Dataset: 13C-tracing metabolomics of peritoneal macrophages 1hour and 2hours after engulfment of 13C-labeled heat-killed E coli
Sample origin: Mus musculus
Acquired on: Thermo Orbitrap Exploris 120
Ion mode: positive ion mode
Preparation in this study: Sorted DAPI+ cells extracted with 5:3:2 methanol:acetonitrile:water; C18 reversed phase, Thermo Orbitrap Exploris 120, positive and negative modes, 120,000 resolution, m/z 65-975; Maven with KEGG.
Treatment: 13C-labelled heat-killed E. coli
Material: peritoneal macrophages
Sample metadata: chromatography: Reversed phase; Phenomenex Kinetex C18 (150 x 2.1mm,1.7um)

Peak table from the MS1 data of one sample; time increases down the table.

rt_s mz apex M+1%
255 89.505 1.3e5 -
255 133.975 8.4e4 -
255 176.972 8.1e5 -
255 98.984 5.8e4 -
255 159.969 1.1e6 -
255 77.999 7.4e5 -
255 83.038 8.6e4 -
255 143.959 8.0e4 -
256 100.510 1.0e6 -
256 109.023 8.2e5 -
256 171.993 7.7e5 -
256 148.977 3.2e5 -
257 159.969 9.3e5 -
257 90.507 6.2e5 -
257 68.993 4.9e5 -
258 171.993 7.5e5 -
258 119.029 6.5e4 -
258 84.081 8.0e5 -
259 68.993 4.0e5 -
260 112.520 1.1e5 -
260 143.959 6.8e4 -
261 184.986 4.6e5 -
261 141.114 2.5e5 -
261 186.956 1.0e6 -
261 68.993 4.0e5 -
261 119.029 5.6e4 -
261 181.996 8.1e4 -
262 131.974 6.3e5 -
263 143.959 5.7e4 -
263 131.974 6.2e5 -
263 112.520 9.1e4 -
263 119.029 5.7e4 -
264 90.507 4.9e5 -
264 112.018 1.1e6 -
264 184.986 4.3e5 -
264 98.016 5.8e4 -
265 118.528 4.3e5 -
265 109.023 3.4e5 -
265 68.993 2.9e5 -
265 112.018 8.9e5 -
265 148.977 3.1e5 -
265 115.964 2.3e5 -
265 70.013 2.0e5 -
265 181.996 8.6e4 -
266 111.522 2.0e5 -
266 100.510 8.2e5 -
267 115.964 2.1e5 -
267 148.977 2.9e5 -
267 97.515 7.0e5 -
267 77.999 3.9e5 -
268 81.521 1.1e6 -
268 73.532 1.6e5 -
268 112.520 7.3e4 -
269 68.993 2.4e5 -
269 81.521 1.1e6 -
270 172.956 2.8e5 -
270 68.994 2.4e5 -
270 77.999 3.6e5 -
270 115.964 1.8e5 -
271 118.528 3.9e5 -
271 101.012 5.0e4 -
271 131.974 3.9e5 -
272 102.034 8.0e5 -
274 119.086 2.2e5 -
274 79.018 3.6e5 -
274 81.521 9.9e5 -
276 68.993 1.7e5 -
276 149.956 5.1e4 -
276 186.956 1.0e6 -
276 100.510 8.5e5 -
276 176.972 7.4e5 -
276 112.018 6.6e5 -
276 184.986 3.5e5 -
276 148.977 3.4e5 -
276 485.812 2.5e5 18
276 467.801 2.3e5 -
276 508.828 9.7e4 -
276 317.900 9.1e4 -
276 299.889 8.6e4 -
276 224.992 7.1e4 -
276 177.477 5.9e4 -
276 112.520 5.4e4 -
276 78.999 5.3e4 -
276 159.969 5.5e5 -
277 89.506 7.7e4 -
278 186.956 8.5e5 -
278 68.993 1.7e5 -
278 81.521 9.8e5 -
278 202.078 7.8e5 -
278 83.038 6.4e4 -
279 181.996 6.6e4 -
280 113.964 1.1e6 -
280 112.018 4.7e5 -
281 68.994 1.6e5 -
281 97.515 4.4e5 -
281 113.964 1.1e6 -
281 159.969 5.2e5 -
282 186.956 7.5e5 -
282 184.986 2.6e5 -
282 81.521 9.5e5 -
